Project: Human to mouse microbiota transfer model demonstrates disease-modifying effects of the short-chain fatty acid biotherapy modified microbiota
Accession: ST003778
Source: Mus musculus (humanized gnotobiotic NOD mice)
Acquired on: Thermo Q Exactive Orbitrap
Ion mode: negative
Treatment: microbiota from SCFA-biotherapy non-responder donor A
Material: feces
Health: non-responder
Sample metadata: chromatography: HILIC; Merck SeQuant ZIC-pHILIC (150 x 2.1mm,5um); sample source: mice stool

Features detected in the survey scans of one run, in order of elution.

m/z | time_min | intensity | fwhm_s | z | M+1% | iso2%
292.119 | 4.91 | 7.4e5 | 12 | - | - | -
224.093 | 4.93 | 2.4e6 | 29 | - | - | -
266.127 | 4.93 | 1.9e6 | 5 | - | - | -
236.089 | 4.93 | 1.8e6 | 8 | - | - | -
329.197 | 4.93 | 1.7e6 | 8 | - | - | -
389.253 | 4.93 | 1.6e6 | 7 | - | - | -
237.113 | 4.93 | 1.6e6 | 10 | - | - | -
393.264 | 4.93 | 1.6e6 | 9 | - | - | -
540.255 | 4.93 | 1.6e6 | 8 | - | - | -
419.185 | 4.93 | 1.5e6 | 9 | - | - | -
405.161 | 4.93 | 1.5e6 | 13 | - | - | -
252.060 | 4.93 | 1.4e6 | 29 | - | - | -
389.193 | 4.93 | 1.4e6 | 13 | - | - | -
193.070 | 4.93 | 1.4e6 | 5 | - | - | -
455.174 | 4.93 | 1.3e6 | 8 | - | - | -
307.083 | 4.93 | 1.3e6 | 40 | - | - | -
332.115 | 4.93 | 1.2e6 | 14 | - | - | -
267.135 | 4.93 | 1.2e6 | 11 | - | - | -
400.179 | 4.93 | 1.2e6 | 5 | - | - | -
422.191 | 4.93 | 1.1e6 | 7 | - | - | -
245.139 | 4.93 | 1.1e6 | 35 | - | - | -
247.598 | 4.93 | 1.1e6 | 8 | - | - | -
317.114 | 4.93 | 1.1e6 | 9 | - | - | -
401.181 | 4.93 | 9.8e5 | 7 | - | - | -
434.257 | 4.93 | 9.7e5 | 7 | - | - | -
332.165 | 4.93 | 9.0e5 | 7 | - | - | -
325.164 | 4.93 | 8.5e5 | 7 | - | - | -
374.161 | 4.93 | 8.0e5 | 7 | - | - | -
409.259 | 4.93 | 7.0e5 | 10 | - | - | -
101.820 | 4.93 | 6.8e5 | 5 | - | - | -
219.588 | 4.94 | 2.4e6 | 8 | - | - | -
260.615 | 4.94 | 2.4e6 | 5 | - | - | -
214.108 | 4.94 | 2.3e6 | 11 | - | - | -
228.634 | 4.94 | 2.3e6 | 5 | - | - | -
215.617 | 4.94 | 2.2e6 | 5 | - | - | -
317.197 | 4.94 | 2.2e6 | 8 | - | - | -
255.160 | 4.94 | 2.1e6 | 8 | - | - | -
314.208 | 4.94 | 2.1e6 | 10 | - | - | -
403.232 | 4.94 | 2.1e6 | 6 | - | - | -
379.211 | 4.94 | 1.9e6 | 9 | - | - | -
441.213 | 4.94 | 1.8e6 | 11 | - | - | -
297.146 | 4.94 | 1.8e6 | 14 | - | - | -
357.167 | 4.94 | 1.8e6 | 14 | - | - | -
325.141 | 4.94 | 1.7e6 | 14 | - | - | -
227.083 | 4.94 | 1.7e6 | 9 | - | - | -
324.157 | 4.94 | 1.7e6 | 8 | - | - | -
289.165 | 4.94 | 1.7e6 | 5 | - | - | -
289.111 | 4.94 | 1.7e6 | 9 | - | - | -
361.141 | 4.94 | 1.6e6 | 8 | - | - | -
287.150 | 4.94 | 1.6e6 | 28 | - | - | -
348.157 | 4.94 | 1.4e6 | 14 | - | - | -
381.228 | 4.94 | 1.4e6 | 10 | - | - | -
223.615 | 4.94 | 1.3e6 | 5 | - | - | -
363.156 | 4.94 | 1.3e6 | 8 | - | - | -
439.196 | 4.94 | 1.3e6 | 5 | - | - | -
397.185 | 4.94 | 1.3e6 | 6 | - | - | -
349.201 | 4.94 | 1.2e6 | 9 | - | - | -
206.078 | 4.94 | 1.2e6 | 6 | - | - | -
375.202 | 4.94 | 1.2e6 | 7 | - | - | -
367.176 | 4.94 | 1.1e6 | 9 | - | - | -
269.175 | 4.94 | 1.1e6 | 7 | - | - | -
483.233 | 4.94 | 1.1e6 | 5 | - | - | -
232.114 | 4.94 | 1.1e6 | 5 | - | - | -
215.083 | 4.94 | 1.1e6 | 5 | - | - | -
348.108 | 4.94 | 1.0e6 | 25 | - | - | -
281.115 | 4.94 | 1.0e6 | 25 | - | - | -
120.012 | 4.94 | 1.0e6 | 5 | - | - | -
128.084 | 4.94 | 9.7e5 | 5 | - | - | -
320.114 | 4.94 | 9.7e5 | 25 | - | - | -
471.170 | 4.94 | 9.3e5 | 5 | - | - | -
376.104 | 4.94 | 8.7e5 | 8 | - | - | -
265.119 | 4.94 | 8.4e5 | 10 | - | - | -
334.093 | 4.94 | 8.4e5 | 12 | - | - | -
229.108 | 4.94 | 8.4e5 | 8 | - | - | -
318.150 | 4.96 | 2.6e6 | 7 | - | - | -
315.181 | 4.96 | 2.6e6 | 6 | - | - | -
364.188 | 4.96 | 2.4e6 | 9 | - | - | -
327.181 | 4.96 | 2.3e6 | 8 | - | - | -
355.175 | 4.96 | 2.2e6 | 6 | - | - | -
443.227 | 4.96 | 2.0e6 | 8 | - | - | -
390.167 | 4.96 | 2.0e6 | 5 | - | - | -
539.250 | 4.96 | 1.8e6 | 6 | - | - | -
339.181 | 4.96 | 1.8e6 | 8 | - | - | -
264.624 | 4.96 | 1.7e6 | 6 | - | - | -
313.165 | 4.96 | 1.6e6 | 8 | - | - | -
448.236 | 4.96 | 1.6e6 | 5 | - | - | -
433.245 | 4.96 | 1.6e6 | 7 | - | - | -
253.144 | 4.96 | 1.6e6 | 11 | - | - | -
200.594 | 4.96 | 1.6e6 | 6 | - | - | -
202.075 | 4.96 | 1.6e6 | 8 | - | - | -
533.262 | 4.96 | 1.5e6 | 5 | - | - | -
235.081 | 4.96 | 1.5e6 | 7 | - | - | -
541.259 | 4.96 | 1.4e6 | 5 | - | - | -
173.118 | 4.96 | 1.4e6 | 6 | - | - | -
277.120 | 4.96 | 1.4e6 | 5 | - | - | -
205.601 | 4.96 | 1.3e6 | 7 | - | - | -
244.606 | 4.96 | 1.3e6 | 5 | - | - | -
202.595 | 4.96 | 1.3e6 | 9 | - | - | -
241.144 | 4.96 | 1.3e6 | 10 | - | - | -
208.591 | 4.96 | 1.2e6 | 5 | - | - | -
337.092 | 4.96 | 1.2e6 | 44 | - | - | -
267.160 | 4.96 | 1.2e6 | 10 | - | - | -
271.191 | 4.96 | 1.2e6 | 7 | - | - | -
363.180 | 4.96 | 1.2e6 | 8 | - | - | -
445.244 | 4.96 | 1.1e6 | 5 | - | - | -
418.191 | 4.96 | 1.1e6 | 8 | - | - | -
267.087 | 4.96 | 1.1e6 | 24 | - | - | -
187.097 | 4.96 | 1.1e6 | 15 | - | - | -
387.151 | 4.96 | 1.1e6 | 10 | - | - | -
180.108 | 4.96 | 1.0e6 | 6 | - | - | -
349.093 | 4.96 | 1.0e6 | 38 | - | - | -
175.097 | 4.96 | 9.9e5 | 11 | - | - | -
281.139 | 4.96 | 8.8e5 | 8 | - | - | -
275.187 | 4.96 | 8.7e5 | 6 | - | - | -
304.119 | 4.96 | 8.6e5 | 15 | - | - | -
295.154 | 4.96 | 8.6e5 | 6 | - | - | -
358.144 | 4.96 | 8.1e5 | 10 | - | - | -
312.157 | 4.96 | 8.1e5 | 7 | - | - | -
367.151 | 4.96 | 7.9e5 | 9 | - | - | -
314.123 | 4.96 | 7.5e5 | 14 | - | - | -
269.151 | 4.96 | 7.1e5 | 10 | - | - | -
440.182 | 4.96 | 6.3e5 | 6 | - | - | -
357.214 | 4.97 | 2.1e6 | 9 | - | - | -
150.097 | 4.97 | 2.0e6 | 6 | - | - | -
241.116 | 4.97 | 1.9e6 | 5 | - | - | -
299.149 | 4.97 | 1.9e6 | 19 | - | - | -
399.199 | 4.97 | 1.8e6 | 5 | - | - | -
379.249 | 4.97 | 1.7e6 | 10 | - | - | -
356.182 | 4.97 | 1.7e6 | 7 | - | - | -
115.076 | 4.97 | 1.7e6 | 13 | - | - | -
253.108 | 4.97 | 1.6e6 | 24 | - | - | -
373.187 | 4.97 | 1.5e6 | 7 | - | - | -
211.081 | 4.97 | 1.1e6 | 13 | - | - | -
265.144 | 4.97 | 1.1e6 | 12 | - | - | -
284.126 | 4.97 | 1.0e6 | 12 | - | - | -
338.124 | 4.97 | 1.0e6 | 12 | - | - | -
255.135 | 4.97 | 1.0e6 | 7 | - | - | -
406.197 | 4.97 | 9.0e5 | 11 | - | - | -
435.176 | 4.97 | 8.9e5 | 6 | - | - | -
271.627 | 4.97 | 8.1e5 | 7 | - | - | -
327.158 | 4.97 | 7.4e5 | 9 | - | - | -
214.074 | 4.97 | 6.7e5 | 20 | - | - | -
174.097 | 4.97 | 6.7e5 | 6 | - | - | -
201.113 | 4.99 | 1.9e6 | 12 | - | - | -
369.191 | 4.99 | 1.7e6 | 8 | - | - | -
211.097 | 4.99 | 1.6e6 | 9 | - | - | -
157.087 | 4.99 | 1.5e6 | 7 | - | - | -
421.160 | 4.99 | 1.4e6 | 9 | - | - | -
316.187 | 4.99 | 1.2e6 | 14 | - | - | -
269.139 | 4.99 | 1.0e6 | 8 | - | - | -
327.103 | 4.99 | 9.9e5 | 14 | - | - | -
227.104 | 4.99 | 8.6e5 | 29 | - | - | -
178.092 | 4.99 | 8.4e5 | 6 | - | - | -
257.114 | 4.99 | 8.3e5 | 6 | - | - | -
261.171 | 4.99 | 8.0e5 | 9 | - | - | -
448.161 | 4.99 | 7.9e5 | 11 | - | - | -
234.077 | 4.99 | 7.3e5 | 47 | - | - | -
296.113 | 4.99 | 6.6e5 | 21 | - | - | -
345.192 | 4.99 | 6.5e5 | 7 | - | - | -
280.119 | 4.99 | 6.4e5 | 37 | - | - | -
325.093 | 5.00 | 1.7e6 | 84 | - | - | -
423.173 | 5.00 | 1.7e6 | 11 | - | - | -
200.093 | 5.00 | 1.3e6 | 26 | - | - | -
294.098 | 5.00 | 1.3e6 | 91 | - | - | -
284.113 | 5.00 | 1.2e6 | 25 | - | - | -
350.172 | 5.00 | 7.7e5 | 8 | - | - | -
351.157 | 5.00 | 7.4e5 | 14 | - | - | -
364.103 | 5.00 | 6.1e5 | 15 | - | - | -
353.172 | 5.02 | 1.7e6 | 18 | - | - | -
379.102 | 5.02 | 1.4e6 | 33 | - | - | -
371.219 | 5.03 | 2.4e6 | 9 | - | - | -
185.106 | 5.03 | 2.1e6 | 9 | - | - | -
350.124 | 5.03 | 8.3e5 | 7 | - | - | -
365.136 | 5.03 | 7.9e5 | 21 | - | - | -
393.286 | 5.03 | 5.7e5 | 15 | - | - | -
291.087 | 5.03 | 5.5e5 | 14 | - | - | -
359.125 | 5.03 | 4.0e5 | 15 | - | - | -
304.134 | 5.05 | 1.3e6 | 19 | - | - | -
449.108 | 5.05 | 7.1e5 | 24 | - | - | -
232.062 | 5.05 | 5.7e5 | 32 | - | - | -
257.138 | 5.06 | 9.8e5 | 20 | - | - | -
352.176 | 5.06 | 7.7e5 | 15 | - | - | -
344.114 | 5.06 | 4.5e5 | 11 | - | - | -
390.119 | 5.06 | 4.0e5 | 15 | - | - | -
267.233 | 5.06 | 3.7e5 | 19 | - | - | -
329.250 | 5.08 | 3.0e5 | 6 | - | - | -
301.092 | 5.09 | 5.1e5 | 30 | - | - | -
255.098 | 5.09 | 3.9e5 | 17 | - | - | -
254.220 | 5.09 | 3.9e5 | 11 | - | - | -
251.128 | 5.09 | 3.4e5 | 6 | - | - | -
355.102 | 5.11 | 7.1e5 | 44 | - | - | -
639.155 | 5.11 | 5.9e5 | 13 | - | - | -
282.098 | 5.11 | 5.9e5 | 35 | - | - | -
259.130 | 5.11 | 4.8e5 | 19 | - | - | -
281.102 | 5.11 | 4.1e5 | 17 | - | - | -
305.105 | 5.11 | 3.1e5 | 13 | - | - | -
347.136 | 5.13 | 2.6e6 | 22 | 1 | 23 | -
259.155 | 5.13 | 2.0e6 | 24 | - | - | -
321.097 | 5.13 | 6.3e5 | 18 | - | - | -
263.058 | 5.13 | 5.7e5 | 16 | - | - | -
